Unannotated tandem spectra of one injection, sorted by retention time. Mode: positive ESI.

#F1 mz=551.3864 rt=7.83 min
VS (above 60% of base peak): 199.0832, 243.1529, 345.2281, 386.7000, 451.2531, 463.2092, 494.2558, 495.2683, 533.2611, 538.3970

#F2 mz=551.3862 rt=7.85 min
VS (above 60% of base peak): 463.2246, 533.2574 | S (25-60%): 315.1705, 336.1843, 341.7239, 417.1998, 487.2053, 505.2492, 534.2573, 549.3163

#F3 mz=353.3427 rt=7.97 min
VS (above 60% of base peak): 313.1530, 351.2427 | S (25-60%): 157.9619, 188.9880, 249.1474, 250.1502, 279.0533, 293.1752, 312.7481, 331.1657

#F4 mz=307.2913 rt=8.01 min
VS (above 60% of base peak): 305.1585 | S (25-60%): 157.1703, 172.1094, 175.1590, 185.1343, 305.2140, 305.2498, 305.2766 | M (5-25%): 177.1585, 201.8417

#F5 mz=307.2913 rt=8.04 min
VS (above 60% of base peak): 305.1593 | S (25-60%): 305.2399 | M (5-25%): 95.0839, 109.1005, 149.0716, 163.1436, 181.1295, 259.2397, 285.1465, 305.2049

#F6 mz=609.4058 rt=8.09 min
VS (above 60% of base peak): 476.2285, 515.2404, 531.2371, 559.2229 | S (25-60%): 477.2567, 521.2537, 549.2612, 551.2568, 560.2324, 592.2653

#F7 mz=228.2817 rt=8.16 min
VS (above 60% of base peak): 145.9304, 186.9534 | S (25-60%): 101.9589, 111.1137, 129.9362, 138.1303, 184.9611, 189.0759, 195.0299, 206.9371

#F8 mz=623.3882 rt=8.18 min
VS (above 60% of base peak): 491.2101, 536.2382 | S (25-60%): 477.2174, 492.2144, 493.2597, 519.2377, 537.2446, 538.2456, 563.2194, 567.2072

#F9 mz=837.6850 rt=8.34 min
VS (above 60% of base peak): 226.9478, 497.3048, 679.4063 | S (25-60%): 343.1339, 505.3440, 569.3286, 570.3320, 640.3682, 680.3927, 733.4337

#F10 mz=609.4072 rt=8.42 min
VS (above 60% of base peak): 531.2371, 550.2548, 559.2320 | S (25-60%): 476.2170, 485.2350, 532.2385, 549.2462, 560.2371, 591.2575, 592.2634

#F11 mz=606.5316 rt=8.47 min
VS (above 60% of base peak): 591.2568 | S (25-60%): 531.2361, 550.2529, 559.2335 | M (5-25%): 459.2176, 516.2458, 532.2435, 560.2324, 577.2477, 592.2628

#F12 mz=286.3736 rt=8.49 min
VS (above 60% of base peak): 284.2964 | S (25-60%): 139.9222, 143.9622, 146.1167, 175.9492, 207.1308, 220.9390, 221.9268, 233.9893, 271.0950

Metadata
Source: Cyanobacteria
Mass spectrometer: maXis
Preparation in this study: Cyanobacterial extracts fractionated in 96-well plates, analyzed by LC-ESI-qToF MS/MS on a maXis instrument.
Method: LC-ESI-qToF MS/MS, maXis
Project: Cyanobacteria
